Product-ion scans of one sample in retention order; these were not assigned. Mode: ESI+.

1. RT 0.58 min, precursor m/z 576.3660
252.1566 -> I=5
251.1570 -> I=43
229.1605 -> I=5
224.1618 -> I=8
223.1618 -> I=87
211.1500 -> I=33
206.1356 -> I=13
184.1586 -> I=7
183.1545 -> I=100
179.1444 -> I=9
178.1393 -> I=75
138.0712 -> I=6
116.0762 -> I=9
110.0755 -> I=38

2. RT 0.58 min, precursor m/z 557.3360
530.3495 -> I=22
529.3360 -> I=35
443.2345 -> I=24
256.1826 -> I=30
239.1595 -> I=100
217.1379 -> I=15
197.1074 -> I=15
169.1431 -> I=16
169.1152 -> I=32
155.0854 -> I=25
133.0701 -> I=17
129.1071 -> I=25
127.0924 -> I=20
112.0910 -> I=16

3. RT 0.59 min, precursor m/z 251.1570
195.1180 -> I=47
167.1235 -> I=22
149.9103 -> I=29
132.9093 -> I=11
125.0775 -> I=8
122.1004 -> I=22
110.0762 -> I=100
98.0660 -> I=36
97.0799 -> I=8
93.0486 -> I=52
84.0825 -> I=25
83.0643 -> I=28
82.0567 -> I=11
70.0685 -> I=21

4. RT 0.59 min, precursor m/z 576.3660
251.1575 -> I=37
223.1628 -> I=67
211.1506 -> I=39
206.1364 -> I=8
184.1593 -> I=11
183.1553 -> I=85
179.1341 -> I=7
178.1408 -> I=47
116.0748 -> I=20
111.0767 -> I=7
110.0757 -> I=100
93.0478 -> I=6
86.1010 -> I=6
70.0684 -> I=13

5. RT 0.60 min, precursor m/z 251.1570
220.1149 -> I=3
196.1232 -> I=4
195.1206 -> I=100
167.1229 -> I=65
166.1366 -> I=3
154.0801 -> I=8
125.0755 -> I=53
122.0993 -> I=20
110.0757 -> I=21
98.0639 -> I=47
93.0494 -> I=7
83.0649 -> I=7
80.0528 -> I=3
70.0694 -> I=21

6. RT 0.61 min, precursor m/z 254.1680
196.1228 -> I=10
195.1203 -> I=100
194.1317 -> I=6
168.1220 -> I=9
167.1227 -> I=70
166.1430 -> I=5
154.0776 -> I=7
126.0796 -> I=5
125.0753 -> I=86
122.1014 -> I=20
98.0646 -> I=67
97.0783 -> I=10
80.0525 -> I=5
70.0687 -> I=28

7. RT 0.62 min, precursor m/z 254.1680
196.1264 -> I=11
195.1190 -> I=100
194.1348 -> I=8
167.1250 -> I=46
154.0787 -> I=7
150.0918 -> I=8
125.0755 -> I=74
122.0994 -> I=18
110.0752 -> I=17
98.0634 -> I=63
93.0486 -> I=9
84.0864 -> I=8
84.0529 -> I=5
70.0688 -> I=24

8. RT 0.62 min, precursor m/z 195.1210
132.0846 -> I=4
125.0716 -> I=4
122.0865 -> I=5
117.0586 -> I=11
115.0590 -> I=4
110.0901 -> I=4
98.0718 -> I=5
95.0676 -> I=5
91.0586 -> I=100
84.0524 -> I=5
72.9414 -> I=4
71.9563 -> I=11
70.0676 -> I=8
70.0314 -> I=5

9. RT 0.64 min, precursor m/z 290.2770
243.2580 -> I=9
242.2928 -> I=2
242.2559 -> I=67
162.0976 -> I=2
130.0538 -> I=2
120.0831 -> I=2
118.0903 -> I=13
114.0933 -> I=2
110.0760 -> I=3
89.0831 -> I=4
88.0800 -> I=100
86.1017 -> I=2
84.0857 -> I=3
74.0641 -> I=2

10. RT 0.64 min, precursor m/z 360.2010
231.1487 -> I=11
138.1023 -> I=10
136.0446 -> I=45
129.1019 -> I=20
120.0840 -> I=18
110.0745 -> I=16
103.0576 -> I=16
100.1176 -> I=12
90.9810 -> I=17
87.1014 -> I=12
86.1002 -> I=81
84.0500 -> I=31
72.0885 -> I=39
70.0681 -> I=100

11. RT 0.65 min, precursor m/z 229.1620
153.0752 -> I=7
143.0778 -> I=6
124.0779 -> I=7
98.0659 -> I=12
93.0544 -> I=5
87.1049 -> I=12
86.1004 -> I=87
85.0423 -> I=8
84.0511 -> I=7
73.0866 -> I=5
72.0829 -> I=24
70.0694 -> I=100
69.0781 -> I=9
57.0756 -> I=8

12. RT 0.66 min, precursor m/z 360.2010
262.1150 -> I=11
229.1630 -> I=10
182.1608 -> I=16
142.1308 -> I=12
136.0453 -> I=14
127.0246 -> I=10
120.0851 -> I=21
112.0855 -> I=9
90.9795 -> I=26
86.0986 -> I=100
84.0863 -> I=14
84.0501 -> I=9
72.0833 -> I=24
70.0685 -> I=41

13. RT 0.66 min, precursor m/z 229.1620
212.2438 -> I=13
204.0890 -> I=12
144.0829 -> I=11
143.0782 -> I=9
141.1077 -> I=15
117.0738 -> I=6
102.0534 -> I=7
86.1001 -> I=65
85.0516 -> I=12
84.0834 -> I=9
74.0626 -> I=9
72.0842 -> I=24
70.0678 -> I=100
69.0711 -> I=8

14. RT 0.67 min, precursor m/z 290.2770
290.2785 -> I=2
275.2241 -> I=1
272.2644 -> I=3
244.2558 -> I=1
243.2578 -> I=11
242.2552 -> I=71
210.2292 -> I=1
122.0866 -> I=2
119.0959 -> I=2
118.0915 -> I=12
110.0759 -> I=1
89.0835 -> I=3
88.0798 -> I=100
74.0646 -> I=5

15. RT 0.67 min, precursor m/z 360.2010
230.1631 -> I=12
210.0556 -> I=12
157.0651 -> I=14
130.0585 -> I=11
120.0894 -> I=16
98.0623 -> I=15
90.9799 -> I=19
86.1004 -> I=84
86.0630 -> I=12
84.0880 -> I=13
84.0436 -> I=22
72.0832 -> I=16
70.0689 -> I=100
70.0325 -> I=11

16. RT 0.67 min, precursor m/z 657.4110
361.2066 -> I=8
360.2012 -> I=48
264.1514 -> I=10
263.1472 -> I=100
245.1207 -> I=6
217.1407 -> I=4
199.1493 -> I=10
197.1352 -> I=4
195.1216 -> I=4
171.1549 -> I=16
169.1396 -> I=3
126.0604 -> I=4
98.0629 -> I=4
70.0693 -> I=8

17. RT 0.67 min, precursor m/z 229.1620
212.2475 -> I=12
172.1013 -> I=8
158.0607 -> I=13
144.0894 -> I=19
143.0831 -> I=11
121.9999 -> I=8
120.0790 -> I=13
116.0735 -> I=25
93.0489 -> I=11
86.1035 -> I=100
84.0498 -> I=24
72.0854 -> I=36
70.0699 -> I=75
69.0740 -> I=25

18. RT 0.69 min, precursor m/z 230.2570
230.2548 -> I=29
212.2531 -> I=12
178.0815 -> I=10
174.0762 -> I=9
160.0369 -> I=10
144.0788 -> I=10
126.0546 -> I=25
86.1009 -> I=100
72.0919 -> I=14
72.0860 -> I=12
72.0824 -> I=8
71.0887 -> I=17
70.0690 -> I=34
69.0726 -> I=16

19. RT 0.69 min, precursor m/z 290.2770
272.2664 -> I=2
244.2582 -> I=2
243.2588 -> I=11
242.2905 -> I=2
242.2550 -> I=82
228.2374 -> I=1
122.0831 -> I=1
119.0940 -> I=1
118.0911 -> I=14
104.0750 -> I=1
89.0822 -> I=3
88.0795 -> I=100
74.0636 -> I=5

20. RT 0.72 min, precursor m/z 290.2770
290.2755 -> I=3
272.2680 -> I=1
243.2590 -> I=11
242.2551 -> I=91
122.0852 -> I=2
119.0946 -> I=2
118.0909 -> I=21
89.0822 -> I=6
88.0797 -> I=100
86.0623 -> I=1
74.0641 -> I=4

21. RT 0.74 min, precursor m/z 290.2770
290.2770 -> I=3
272.2663 -> I=2
243.2594 -> I=10
242.2554 -> I=78
228.2353 -> I=1
122.0834 -> I=2
119.0939 -> I=1
118.0910 -> I=15
89.0821 -> I=3
88.0793 -> I=100
86.0632 -> I=1
74.0637 -> I=4

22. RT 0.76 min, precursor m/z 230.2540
212.2437 -> I=100
186.1558 -> I=33
158.0694 -> I=34
156.0472 -> I=21
146.0729 -> I=21
132.9066 -> I=26
130.0799 -> I=32
130.0672 -> I=31
122.0984 -> I=28
110.0669 -> I=31
100.0803 -> I=46
84.0828 -> I=34
84.0510 -> I=32
60.0821 -> I=35

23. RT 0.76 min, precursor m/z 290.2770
290.2754 -> I=4
272.2669 -> I=2
243.2589 -> I=12
242.2547 -> I=80
118.0902 -> I=14
106.0951 -> I=1
89.0824 -> I=3
88.0795 -> I=100
86.0620 -> I=1
74.0641 -> I=3

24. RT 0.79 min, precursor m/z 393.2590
393.2548 -> I=100
375.2422 -> I=1
267.1960 -> I=1
266.1931 -> I=10
249.1614 -> I=1
197.1487 -> I=1
169.1129 -> I=1
152.0530 -> I=1
127.0937 -> I=1
125.0745 -> I=1
120.0848 -> I=1
110.0750 -> I=3
99.0968 -> I=1
70.0679 -> I=1

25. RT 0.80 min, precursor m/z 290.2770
290.2793 -> I=2
272.2721 -> I=2
254.2559 -> I=2
244.2595 -> I=2
243.2590 -> I=11
242.2557 -> I=90
210.1251 -> I=2
144.1385 -> I=2
122.0852 -> I=2
118.0920 -> I=17
89.0837 -> I=5
88.0798 -> I=100
86.0988 -> I=1
74.0636 -> I=3

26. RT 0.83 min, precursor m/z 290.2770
290.2777 -> I=3
272.2644 -> I=3
243.2570 -> I=13
242.2549 -> I=85
202.9983 -> I=1
122.0861 -> I=1
118.0906 -> I=12
89.0817 -> I=4
88.0794 -> I=100
86.0623 -> I=1
74.0643 -> I=4

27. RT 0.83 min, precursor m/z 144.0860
144.0858 -> I=59
142.0696 -> I=19
128.0544 -> I=26
127.0587 -> I=25
117.0644 -> I=36
116.0659 -> I=19
115.0585 -> I=100
103.0583 -> I=20
102.0498 -> I=15
101.0440 -> I=8
91.0568 -> I=34
90.0488 -> I=18
89.0428 -> I=16
77.0413 -> I=68

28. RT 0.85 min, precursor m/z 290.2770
290.2781 -> I=2
243.2571 -> I=11
242.2550 -> I=81
122.0866 -> I=1
118.0913 -> I=11
100.0809 -> I=2
89.0845 -> I=1
88.0795 -> I=100
85.1077 -> I=1
74.0676 -> I=2
74.0560 -> I=2

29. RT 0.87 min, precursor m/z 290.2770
243.2549 -> I=17
242.2560 -> I=100
212.2433 -> I=3
170.0704 -> I=5
154.1338 -> I=3
136.0768 -> I=4
132.1140 -> I=3
128.1065 -> I=3
122.0907 -> I=4
118.0928 -> I=8
100.1166 -> I=5
89.0850 -> I=13
88.0807 -> I=100
68.0548 -> I=3

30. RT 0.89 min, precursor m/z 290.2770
272.2752 -> I=6
243.2596 -> I=17
242.2565 -> I=91
136.0782 -> I=4
118.0912 -> I=34
117.0635 -> I=6
107.0456 -> I=5
90.0520 -> I=5
89.0835 -> I=4
88.0800 -> I=100
84.0853 -> I=5
83.0890 -> I=5
82.0662 -> I=7
74.0635 -> I=8

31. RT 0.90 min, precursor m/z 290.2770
243.2569 -> I=23
242.2534 -> I=69
210.2578 -> I=4
159.0694 -> I=2
136.0801 -> I=3
119.0981 -> I=2
118.1215 -> I=2
118.0880 -> I=4
98.0546 -> I=2
91.0610 -> I=4
89.0806 -> I=3
88.0787 -> I=100
86.0598 -> I=2
72.0487 -> I=3

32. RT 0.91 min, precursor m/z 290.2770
272.2630 -> I=5
243.2689 -> I=6
243.2539 -> I=9
242.2548 -> I=77
150.0874 -> I=5
133.9171 -> I=4
126.0645 -> I=4
125.0312 -> I=4
123.0916 -> I=4
118.0912 -> I=18
101.1172 -> I=5
88.0793 -> I=100
86.0950 -> I=5
74.0648 -> I=4

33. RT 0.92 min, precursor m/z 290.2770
290.2812 -> I=5
276.0499 -> I=3
254.1174 -> I=5
243.2642 -> I=9
242.2559 -> I=62
154.1273 -> I=2
128.0636 -> I=2
123.0493 -> I=2
118.0891 -> I=11
110.0736 -> I=2
109.0612 -> I=3
100.0819 -> I=3
89.0838 -> I=9
88.0792 -> I=100

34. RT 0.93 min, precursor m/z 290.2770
243.2584 -> I=25
242.2540 -> I=100
230.9513 -> I=4
228.2344 -> I=3
227.0893 -> I=3
193.0370 -> I=3
152.9358 -> I=4
151.1255 -> I=6
130.9861 -> I=4
129.0697 -> I=4
118.0914 -> I=14
95.0479 -> I=3
88.0798 -> I=79
74.0662 -> I=6

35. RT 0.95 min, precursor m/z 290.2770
272.2662 -> I=3
244.2624 -> I=1
243.2576 -> I=9
242.2554 -> I=99
170.0982 -> I=2
128.1061 -> I=4
122.0867 -> I=1
120.0912 -> I=1
119.0911 -> I=1
118.0922 -> I=11
104.0732 -> I=1
100.0814 -> I=2
89.0821 -> I=6
88.0796 -> I=100

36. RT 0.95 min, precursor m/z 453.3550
453.3560 -> I=15
326.2902 -> I=16
227.1821 -> I=10
226.1971 -> I=17
211.1647 -> I=13
210.1567 -> I=73
209.1714 -> I=39
183.1671 -> I=10
182.1597 -> I=80
139.0941 -> I=8
128.0748 -> I=12
111.0478 -> I=14
100.1162 -> I=100
100.0810 -> I=10

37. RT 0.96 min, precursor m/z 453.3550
453.3547 -> I=15
326.2881 -> I=15
226.1975 -> I=10
213.1862 -> I=7
210.1549 -> I=67
209.1721 -> I=48
183.1628 -> I=8
182.1589 -> I=70
139.0887 -> I=9
128.0745 -> I=8
111.0465 -> I=8
100.1162 -> I=100
100.0781 -> I=9
83.0894 -> I=8

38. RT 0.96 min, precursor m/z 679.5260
679.5245 -> I=100
661.5144 -> I=21
552.4593 -> I=10
453.3588 -> I=9
452.3690 -> I=14
436.3338 -> I=10
435.3424 -> I=14
336.2362 -> I=19
326.2875 -> I=19
226.1969 -> I=11
211.1572 -> I=8
210.1561 -> I=87
209.1707 -> I=71
182.1594 -> I=27

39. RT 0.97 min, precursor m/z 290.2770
290.2752 -> I=3
272.2630 -> I=2
245.2535 -> I=1
244.2584 -> I=3
243.2595 -> I=9
242.2562 -> I=82
228.2301 -> I=1
122.0877 -> I=2
118.0908 -> I=15
89.0833 -> I=5
88.0795 -> I=100
86.0654 -> I=1
84.0476 -> I=1
74.0634 -> I=5

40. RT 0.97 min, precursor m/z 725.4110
647.4111 -> I=13
247.1170 -> I=11
240.2363 -> I=14
235.1538 -> I=12
231.1037 -> I=13
226.1252 -> I=55
141.1072 -> I=10
136.0800 -> I=100
115.0910 -> I=87
102.0589 -> I=25
91.0579 -> I=13
86.0999 -> I=17
84.0482 -> I=26
70.0686 -> I=30

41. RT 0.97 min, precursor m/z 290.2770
272.2672 -> I=2
243.2583 -> I=13
242.2550 -> I=81
210.2308 -> I=1
119.0949 -> I=2
118.0902 -> I=12
89.0832 -> I=4
88.0795 -> I=100
74.0634 -> I=4

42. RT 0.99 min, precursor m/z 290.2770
290.2772 -> I=3
272.2668 -> I=2
243.2583 -> I=13
242.2546 -> I=73
228.2397 -> I=1
118.0911 -> I=12
89.0831 -> I=4
88.0796 -> I=100
74.0634 -> I=4

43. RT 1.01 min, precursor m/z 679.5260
679.5270 -> I=97
661.5153 -> I=18
453.3638 -> I=9
452.3704 -> I=12
436.3351 -> I=9
435.3439 -> I=13
336.2376 -> I=19
326.2874 -> I=19
226.1965 -> I=11
211.1583 -> I=8
210.1560 -> I=100
209.1710 -> I=76
182.1602 -> I=26
100.1160 -> I=35

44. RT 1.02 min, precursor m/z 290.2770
290.2751 -> I=2
272.2654 -> I=2
243.2584 -> I=11
242.2552 -> I=72
122.0857 -> I=2
118.0910 -> I=12
89.0824 -> I=4
88.0794 -> I=100
74.0641 -> I=4

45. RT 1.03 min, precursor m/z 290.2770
244.2596 -> I=1
243.2586 -> I=7
242.2543 -> I=59
118.0905 -> I=11
89.0805 -> I=3
88.0796 -> I=100
74.0627 -> I=3

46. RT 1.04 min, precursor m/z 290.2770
290.2745 -> I=2
272.2700 -> I=3
244.2589 -> I=2
243.2590 -> I=11
242.2548 -> I=70
122.0872 -> I=1
118.0905 -> I=12
89.0825 -> I=3
88.0794 -> I=100
74.0642 -> I=3

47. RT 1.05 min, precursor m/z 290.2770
272.2625 -> I=1
243.2605 -> I=9
242.2558 -> I=63
118.0914 -> I=10
89.0830 -> I=4
88.0797 -> I=100
86.0187 -> I=1
74.0631 -> I=1

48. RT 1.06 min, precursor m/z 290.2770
243.2592 -> I=12
242.2551 -> I=56
228.2428 -> I=1
122.0884 -> I=1
118.0925 -> I=13
89.0827 -> I=6
88.0794 -> I=100
86.0964 -> I=1
74.0645 -> I=2

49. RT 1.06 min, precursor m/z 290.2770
272.2639 -> I=2
243.2604 -> I=8
242.2555 -> I=70
118.0900 -> I=14
89.0813 -> I=3
88.0795 -> I=100
74.0646 -> I=4
71.0891 -> I=1

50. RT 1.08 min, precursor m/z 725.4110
249.1655 -> I=12
247.1163 -> I=11
246.1310 -> I=9
240.2379 -> I=8
235.1528 -> I=9
231.1045 -> I=11
226.1256 -> I=55
198.1306 -> I=12
136.0806 -> I=100
115.0906 -> I=85
102.0593 -> I=37
86.1001 -> I=12
84.0485 -> I=36
70.0682 -> I=31

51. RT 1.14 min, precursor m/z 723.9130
326.1618 -> I=12
249.1660 -> I=15
247.1153 -> I=10
240.2354 -> I=10
231.1060 -> I=9
226.1249 -> I=51
198.1296 -> I=13
141.1069 -> I=17
136.0800 -> I=100
115.0904 -> I=77
102.0601 -> I=35
86.1004 -> I=18
84.0484 -> I=32
70.0687 -> I=38

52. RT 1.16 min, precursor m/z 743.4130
730.3713 -> I=10
567.3054 -> I=10
454.2153 -> I=21
254.2565 -> I=15
249.1649 -> I=15
226.1259 -> I=49
136.0810 -> I=92
129.1073 -> I=32
115.0904 -> I=100
102.0593 -> I=75
86.1015 -> I=18
84.0846 -> I=28
84.0483 -> I=69
70.0683 -> I=27

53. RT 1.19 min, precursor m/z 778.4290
778.4353 -> I=11
730.3691 -> I=14
567.3010 -> I=14
543.2622 -> I=10
496.2596 -> I=12
454.2126 -> I=15
254.2551 -> I=11
185.1342 -> I=100
140.1114 -> I=72
136.0801 -> I=38
115.0900 -> I=12
102.0589 -> I=67
84.0480 -> I=35
70.0699 -> I=11

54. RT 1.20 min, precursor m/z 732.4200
254.2543 -> I=13
249.1661 -> I=15
247.1165 -> I=12
226.1254 -> I=57
198.1313 -> I=11
141.1075 -> I=11
137.0845 -> I=10
136.0809 -> I=100
115.0908 -> I=88
102.0594 -> I=30
91.0576 -> I=8
86.1000 -> I=19
84.0484 -> I=35
70.0692 -> I=29

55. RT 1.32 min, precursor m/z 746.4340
389.1913 -> I=12
254.2541 -> I=12
249.1668 -> I=24
247.1167 -> I=15
231.1057 -> I=16
227.1267 -> I=12
226.1252 -> I=68
198.1294 -> I=17
136.0808 -> I=91
115.0911 -> I=100
102.0594 -> I=39
86.1000 -> I=13
84.0483 -> I=30
70.0687 -> I=36

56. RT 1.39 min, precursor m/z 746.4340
249.1666 -> I=16
247.1138 -> I=20
227.1271 -> I=13
226.1261 -> I=68
203.1076 -> I=11
198.1295 -> I=19
136.0811 -> I=100
129.1049 -> I=14
115.0912 -> I=79
102.0592 -> I=33
86.0996 -> I=15
84.0844 -> I=13
84.0484 -> I=28
70.0691 -> I=25

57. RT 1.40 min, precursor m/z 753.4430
620.3188 -> I=16
268.2716 -> I=16
249.1682 -> I=26
247.1156 -> I=20
231.1032 -> I=12
226.1256 -> I=80
203.1077 -> I=12
198.1306 -> I=17
136.0803 -> I=91
115.0909 -> I=100
102.0586 -> I=43
86.1007 -> I=21
84.0485 -> I=44
70.0687 -> I=36

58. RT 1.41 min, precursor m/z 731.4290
249.1672 -> I=21
247.1154 -> I=13
231.1039 -> I=9
226.1263 -> I=57
198.1309 -> I=10
136.0804 -> I=100
129.1068 -> I=58
115.0909 -> I=44
102.0591 -> I=44
91.0584 -> I=11
86.1004 -> I=16
84.0843 -> I=54
84.0485 -> I=37
70.0686 -> I=26

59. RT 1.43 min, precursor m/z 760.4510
389.1924 -> I=19
268.2723 -> I=15
249.1677 -> I=24
247.1135 -> I=15
226.1257 -> I=92
198.1299 -> I=22
136.0807 -> I=100
129.1066 -> I=62
115.0906 -> I=77
102.0591 -> I=46
86.1003 -> I=19
84.0846 -> I=55
84.0477 -> I=42
70.0690 -> I=35

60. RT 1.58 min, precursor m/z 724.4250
645.4401 -> I=13
249.1657 -> I=21
247.1154 -> I=15
231.1079 -> I=10
226.1254 -> I=55
198.1301 -> I=10
141.1071 -> I=9
136.0806 -> I=94
115.0907 -> I=100
102.0588 -> I=37
91.0578 -> I=11
86.0999 -> I=19
84.0481 -> I=36
70.0690 -> I=34
